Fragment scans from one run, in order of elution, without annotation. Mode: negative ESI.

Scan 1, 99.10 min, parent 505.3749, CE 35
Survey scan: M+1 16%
x=447.350 y=15
x=459.394 y=100
x=461.498 y=10
x=487.314 y=11

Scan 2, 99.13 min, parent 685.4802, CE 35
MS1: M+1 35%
x=255.282 y=44
x=279.321 y=100
x=325.272 y=4
x=423.381 y=14
x=622.940 y=7
x=641.518 y=6
x=667.514 y=6
x=668.395 y=13
x=669.678 y=7

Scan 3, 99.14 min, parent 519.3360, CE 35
x=265.140 y=14
x=475.417 y=34
x=476.438 y=9
x=501.443 y=100
x=502.497 y=36
x=503.455 y=43
x=504.385 y=18

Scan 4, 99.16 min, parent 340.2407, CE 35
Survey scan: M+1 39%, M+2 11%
x=148.990 y=100
x=182.953 y=9
x=188.015 y=15
x=189.158 y=13
x=190.129 y=5
x=203.038 y=10
x=256.133 y=31
x=271.310 y=16
x=296.337 y=5
x=321.253 y=23
x=322.229 y=31
x=323.233 y=10

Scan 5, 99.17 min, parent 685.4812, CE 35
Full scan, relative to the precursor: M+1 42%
x=279.337 y=100
x=403.455 y=4
x=423.365 y=10
x=431.275 y=6
x=447.328 y=6
x=600.840 y=4
x=625.478 y=5
x=639.344 y=5
x=641.290 y=7
x=653.440 y=4
x=667.696 y=16

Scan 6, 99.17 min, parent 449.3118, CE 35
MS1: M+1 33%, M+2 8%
x=405.416 y=100
x=433.340 y=7

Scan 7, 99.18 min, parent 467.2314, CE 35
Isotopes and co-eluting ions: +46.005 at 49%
x=449.283 y=100
x=450.369 y=29

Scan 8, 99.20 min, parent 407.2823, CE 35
x=389.348 y=100

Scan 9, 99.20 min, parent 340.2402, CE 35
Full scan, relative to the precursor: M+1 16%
x=149.063 y=100
x=187.989 y=21
x=189.117 y=12
x=203.038 y=11
x=256.229 y=35
x=271.294 y=13
x=321.371 y=18
x=322.266 y=24
x=323.320 y=7
x=325.226 y=6

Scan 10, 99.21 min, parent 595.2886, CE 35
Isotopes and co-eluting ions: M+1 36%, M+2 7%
x=222.933 y=12
x=241.054 y=40
x=279.319 y=34
x=283.885 y=6
x=315.085 y=100
x=333.082 y=12
x=340.134 y=5
x=395.461 y=10
x=403.677 y=5
x=412.654 y=5
x=415.372 y=6
x=425.362 y=4
x=463.293 y=5
x=465.467 y=4
x=471.034 y=4
x=501.399 y=6
x=518.620 y=6
x=533.208 y=11
x=547.234 y=4
x=549.356 y=4
x=550.639 y=5
x=551.657 y=25
x=563.273 y=6
x=566.118 y=5
x=576.441 y=13
x=577.469 y=43
x=578.202 y=37
x=579.677 y=5

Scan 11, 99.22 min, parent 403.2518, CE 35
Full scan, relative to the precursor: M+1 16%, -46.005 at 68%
x=148.912 y=13
x=341.335 y=6
x=357.254 y=6
x=359.415 y=14
x=371.190 y=4
x=385.397 y=32
x=387.401 y=100

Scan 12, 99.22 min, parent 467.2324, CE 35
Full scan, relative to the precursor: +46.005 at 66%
x=449.343 y=100
x=450.339 y=26
x=451.355 y=5

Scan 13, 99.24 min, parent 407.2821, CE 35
x=389.342 y=100

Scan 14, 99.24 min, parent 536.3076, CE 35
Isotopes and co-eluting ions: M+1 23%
x=205.200 y=48
x=247.058 y=33
x=266.106 y=29
x=282.725 y=26
x=283.338 y=17
x=287.159 y=48
x=288.303 y=48
x=296.221 y=21
x=298.133 y=19
x=310.209 y=34
x=318.397 y=15
x=346.377 y=15
x=348.259 y=14
x=361.051 y=50
x=377.274 y=23
x=406.876 y=15
x=416.440 y=32
x=417.081 y=16
x=418.229 y=17
x=424.324 y=31
x=440.989 y=12
x=447.471 y=48
x=462.368 y=35
x=464.132 y=23
x=468.341 y=52
x=474.112 y=16
x=480.425 y=15
x=492.356 y=100
x=495.396 y=40
x=507.409 y=52
x=509.361 y=55
x=516.180 y=13
x=518.588 y=90
x=519.332 y=99
x=520.154 y=13
x=521.385 y=79

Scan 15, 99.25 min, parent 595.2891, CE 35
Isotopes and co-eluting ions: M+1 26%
x=171.006 y=5
x=222.892 y=42
x=241.062 y=100
x=279.346 y=43
x=315.114 y=97
x=326.164 y=5
x=339.251 y=5
x=341.194 y=6
x=343.244 y=4
x=370.390 y=5
x=415.330 y=5
x=450.243 y=5
x=451.280 y=6
x=465.844 y=4
x=481.403 y=6
x=502.307 y=4
x=523.617 y=10
x=525.507 y=7
x=531.046 y=11
x=532.421 y=12
x=537.642 y=5
x=541.520 y=6
x=550.232 y=16
x=551.534 y=26
x=559.296 y=7
x=577.258 y=58
x=578.621 y=31
x=579.650 y=30

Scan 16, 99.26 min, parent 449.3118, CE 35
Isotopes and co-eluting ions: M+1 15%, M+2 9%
x=405.361 y=100
x=407.462 y=6
x=433.240 y=14
x=434.184 y=6

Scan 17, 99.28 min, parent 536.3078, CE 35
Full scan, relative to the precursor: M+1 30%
x=240.064 y=15
x=246.047 y=7
x=349.229 y=15
x=353.193 y=7
x=366.372 y=4
x=382.285 y=4
x=393.301 y=9
x=399.152 y=8
x=405.303 y=6
x=409.169 y=11
x=427.345 y=7
x=468.793 y=5
x=472.547 y=5
x=473.825 y=9
x=488.505 y=5
x=491.275 y=9
x=492.242 y=28
x=493.562 y=13
x=516.325 y=10
x=517.535 y=47
x=518.239 y=21
x=519.363 y=100
x=520.994 y=78

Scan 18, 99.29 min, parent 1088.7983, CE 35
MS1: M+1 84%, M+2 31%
x=712.589 y=24
x=723.282 y=5
x=758.414 y=8
x=759.500 y=30
x=800.109 y=7
x=827.762 y=8
x=1027.424 y=7
x=1042.955 y=12
x=1043.707 y=100
x=1045.867 y=9
x=1049.844 y=5
x=1059.071 y=6

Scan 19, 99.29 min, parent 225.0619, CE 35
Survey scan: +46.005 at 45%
x=207.070 y=100

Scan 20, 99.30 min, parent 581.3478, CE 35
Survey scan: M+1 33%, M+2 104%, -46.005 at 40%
x=243.099 y=9
x=285.163 y=7
x=352.744 y=8
x=359.062 y=6
x=369.258 y=6
x=371.089 y=15
x=385.663 y=6
x=389.045 y=17
x=412.387 y=6
x=441.828 y=14
x=449.472 y=11
x=452.365 y=6
x=455.513 y=11
x=471.554 y=7
x=483.495 y=6
x=487.504 y=16
x=495.413 y=9
x=503.378 y=17
x=507.532 y=8
x=509.124 y=5
x=519.446 y=4
x=521.578 y=38
x=522.411 y=18
x=523.406 y=24
x=525.704 y=16
x=537.268 y=16
x=538.046 y=15
x=539.453 y=20
x=540.699 y=27
x=541.396 y=11
x=542.498 y=6
x=546.767 y=13
x=547.441 y=5
x=552.256 y=5
x=564.617 y=7
x=565.426 y=100

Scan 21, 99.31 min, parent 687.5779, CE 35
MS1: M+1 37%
x=454.380 y=9
x=543.627 y=8
x=581.162 y=46
x=608.774 y=5
x=627.139 y=5
x=641.447 y=5
x=642.688 y=100
x=644.221 y=8
x=669.805 y=5

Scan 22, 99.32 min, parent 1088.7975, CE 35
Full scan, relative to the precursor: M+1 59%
x=533.199 y=7
x=713.805 y=6
x=731.767 y=8
x=758.420 y=24
x=759.357 y=19
x=789.136 y=5
x=819.866 y=8
x=837.693 y=6
x=894.107 y=7
x=899.754 y=8
x=902.596 y=4
x=918.837 y=5
x=971.767 y=5
x=1001.116 y=22
x=1005.786 y=9
x=1029.169 y=9
x=1043.025 y=38
x=1043.909 y=100
x=1054.154 y=14
x=1071.593 y=4

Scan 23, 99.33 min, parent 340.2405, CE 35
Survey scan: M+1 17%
x=113.017 y=5
x=148.984 y=100
x=150.070 y=19
x=161.094 y=6
x=178.949 y=15
x=188.102 y=19
x=189.040 y=15
x=203.125 y=10
x=204.073 y=5
x=256.214 y=26
x=257.212 y=9
x=271.238 y=8
x=272.114 y=6
x=279.298 y=7
x=296.847 y=4
x=322.367 y=9
x=323.339 y=40
x=325.380 y=9

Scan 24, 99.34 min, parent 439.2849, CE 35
x=179.065 y=5
x=215.173 y=7
x=231.887 y=10
x=237.055 y=5
x=257.272 y=6
x=310.366 y=8
x=317.286 y=6
x=325.405 y=10
x=365.118 y=15
x=367.171 y=5
x=368.409 y=6
x=375.710 y=6
x=381.438 y=6
x=394.819 y=34
x=403.087 y=8
x=408.859 y=6
x=411.189 y=5
x=420.488 y=8
x=421.476 y=100

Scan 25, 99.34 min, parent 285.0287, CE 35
x=267.045 y=100

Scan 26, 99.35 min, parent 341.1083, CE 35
x=149.002 y=100
x=150.054 y=11
x=178.960 y=12
x=188.120 y=21
x=189.160 y=12
x=203.060 y=11
x=256.253 y=31
x=257.203 y=5
x=271.193 y=23
x=272.149 y=5
x=279.170 y=4
x=297.330 y=6
x=322.312 y=8
x=323.403 y=17
x=325.255 y=6

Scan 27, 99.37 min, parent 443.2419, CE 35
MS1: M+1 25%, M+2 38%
x=215.016 y=12
x=251.117 y=7
x=271.321 y=6
x=277.256 y=6
x=293.054 y=8
x=295.229 y=10
x=301.035 y=6
x=335.205 y=7
x=341.305 y=6
x=353.439 y=8
x=358.265 y=5
x=374.226 y=5
x=375.291 y=7
x=385.460 y=10
x=387.299 y=100
x=388.730 y=22
x=389.460 y=25
x=397.105 y=19
x=398.694 y=14
x=407.308 y=21
x=415.243 y=6
x=425.112 y=53
x=425.753 y=11

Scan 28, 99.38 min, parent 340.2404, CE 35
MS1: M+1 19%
x=148.950 y=100
x=149.980 y=19
x=179.002 y=17
x=188.097 y=18
x=189.117 y=17
x=203.080 y=12
x=256.203 y=31
x=257.303 y=5
x=271.237 y=11
x=272.331 y=8
x=297.324 y=8
x=323.250 y=28
x=325.204 y=9

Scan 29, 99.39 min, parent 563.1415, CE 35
x=269.083 y=100
x=311.178 y=5
x=431.224 y=13

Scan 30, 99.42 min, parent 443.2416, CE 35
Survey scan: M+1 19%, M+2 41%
x=176.881 y=4
x=221.277 y=5
x=229.102 y=4
x=255.214 y=5
x=277.230 y=9
x=291.289 y=4
x=292.937 y=4
x=315.367 y=6
x=353.336 y=4
x=371.442 y=4
x=387.377 y=100
x=389.395 y=14
x=396.661 y=10
x=399.415 y=21
x=407.496 y=27
x=413.495 y=5
x=420.187 y=4
x=424.656 y=8
x=425.459 y=26
x=437.154 y=5

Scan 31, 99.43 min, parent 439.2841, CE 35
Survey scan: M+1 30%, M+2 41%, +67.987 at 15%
x=163.199 y=5
x=165.190 y=10
x=250.053 y=4
x=287.189 y=7
x=294.299 y=5
x=295.103 y=4
x=313.244 y=5
x=325.187 y=16
x=353.186 y=5
x=354.399 y=7
x=371.342 y=6
x=380.953 y=5
x=391.461 y=6
x=393.263 y=23
x=395.319 y=86
x=397.350 y=7
x=398.973 y=9
x=401.385 y=7
x=403.075 y=15
x=407.169 y=21
x=410.820 y=9
x=421.241 y=100

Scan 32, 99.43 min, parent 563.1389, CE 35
x=269.113 y=100
x=431.307 y=25
x=443.080 y=7
x=544.440 y=7

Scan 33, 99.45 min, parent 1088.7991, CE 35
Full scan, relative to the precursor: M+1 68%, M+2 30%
x=714.894 y=9
x=759.629 y=6
x=760.429 y=26
x=803.529 y=4
x=823.293 y=10
x=848.304 y=13
x=852.305 y=11
x=976.382 y=16
x=1044.472 y=100
x=1045.266 y=16
x=1072.672 y=25

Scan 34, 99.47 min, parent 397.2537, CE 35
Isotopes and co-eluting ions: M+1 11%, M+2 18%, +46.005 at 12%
x=245.055 y=6
x=250.758 y=11
x=265.043 y=16
x=279.225 y=7
x=283.264 y=5
x=285.292 y=5
x=297.798 y=18
x=307.231 y=13
x=310.976 y=10
x=313.339 y=12
x=323.177 y=4
x=325.392 y=64
x=326.122 y=9
x=337.389 y=6
x=343.288 y=100
x=351.113 y=6
x=353.087 y=89
x=354.096 y=13
x=362.214 y=4
x=368.156 y=5
x=377.205 y=22
x=379.160 y=87
x=380.259 y=19

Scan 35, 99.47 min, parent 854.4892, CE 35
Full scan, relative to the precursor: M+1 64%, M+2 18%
x=354.810 y=4
x=478.349 y=6
x=479.383 y=22
x=524.222 y=19
x=525.083 y=15
x=758.511 y=5
x=759.499 y=16
x=786.569 y=7
x=791.587 y=12
x=808.431 y=90
x=809.421 y=100
x=810.963 y=7

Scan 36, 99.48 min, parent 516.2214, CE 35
x=212.822 y=10
x=229.144 y=5
x=240.888 y=4
x=286.974 y=6
x=303.946 y=7
x=307.165 y=9
x=336.144 y=17
x=378.864 y=7
x=389.221 y=6
x=401.362 y=6
x=404.374 y=6
x=423.517 y=19
x=432.758 y=17
x=470.222 y=100
x=472.117 y=22
x=478.276 y=7
x=490.854 y=8
x=497.674 y=89
x=498.471 y=35
x=499.571 y=11
x=501.087 y=41
x=501.752 y=15
x=510.584 y=5

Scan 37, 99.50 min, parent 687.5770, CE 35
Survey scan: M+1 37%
x=641.663 y=100
x=643.282 y=9
x=651.311 y=5
x=669.067 y=4
x=671.160 y=4

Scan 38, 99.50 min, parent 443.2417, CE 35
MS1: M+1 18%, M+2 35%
x=133.105 y=8
x=180.020 y=11
x=208.989 y=5
x=229.036 y=5
x=288.036 y=8
x=318.974 y=4
x=320.838 y=11
x=337.236 y=8
x=339.381 y=5
x=353.116 y=9
x=355.022 y=17
x=357.379 y=13
x=359.865 y=8
x=372.037 y=7
x=375.305 y=9
x=381.117 y=100
x=384.420 y=8
x=385.355 y=7
x=387.358 y=6
x=388.438 y=46
x=389.304 y=16
x=390.418 y=15
x=399.274 y=18
x=401.381 y=21
x=409.401 y=29
x=427.101 y=57
x=435.049 y=6
x=437.275 y=6

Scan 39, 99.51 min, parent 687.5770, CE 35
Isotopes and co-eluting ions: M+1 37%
x=279.159 y=19
x=395.240 y=7
x=517.480 y=7
x=541.357 y=7
x=581.094 y=50
x=587.201 y=5
x=592.403 y=13
x=611.964 y=5
x=628.454 y=9
x=641.675 y=9
x=642.794 y=100
x=644.395 y=24
x=645.764 y=5
x=660.517 y=5
x=669.418 y=10
x=670.503 y=14
x=671.601 y=8
x=673.064 y=7
x=678.868 y=7

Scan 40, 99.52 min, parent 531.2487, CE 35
x=201.152 y=16
x=239.200 y=44
x=261.781 y=11
x=267.134 y=12
x=271.007 y=21
x=281.074 y=25
x=284.969 y=18
x=286.290 y=40
x=351.088 y=16
x=355.426 y=41
x=359.155 y=21
x=364.152 y=8
x=365.043 y=10
x=377.422 y=12
x=381.317 y=28
x=393.718 y=9
x=411.204 y=14
x=443.518 y=37
x=457.394 y=23
x=467.889 y=47
x=469.422 y=28
x=471.114 y=36
x=475.220 y=12
x=477.261 y=33
x=484.901 y=15
x=485.924 y=35
x=487.261 y=93
x=488.413 y=34
x=489.543 y=13
x=496.215 y=27
x=499.573 y=17
x=501.560 y=13
x=503.581 y=33
x=512.830 y=35
x=513.520 y=100
x=517.350 y=15

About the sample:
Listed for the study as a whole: Petroselinum crispum, blank sample
Mass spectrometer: LTQ-FT (Thermo Fisher Scientific)
Sample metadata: organism: Petroselinum crispum; tissue: root; cultivar: Paramount; treatment: cultivation shelf grown
Data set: LC-MS analysis of parsley
Accession: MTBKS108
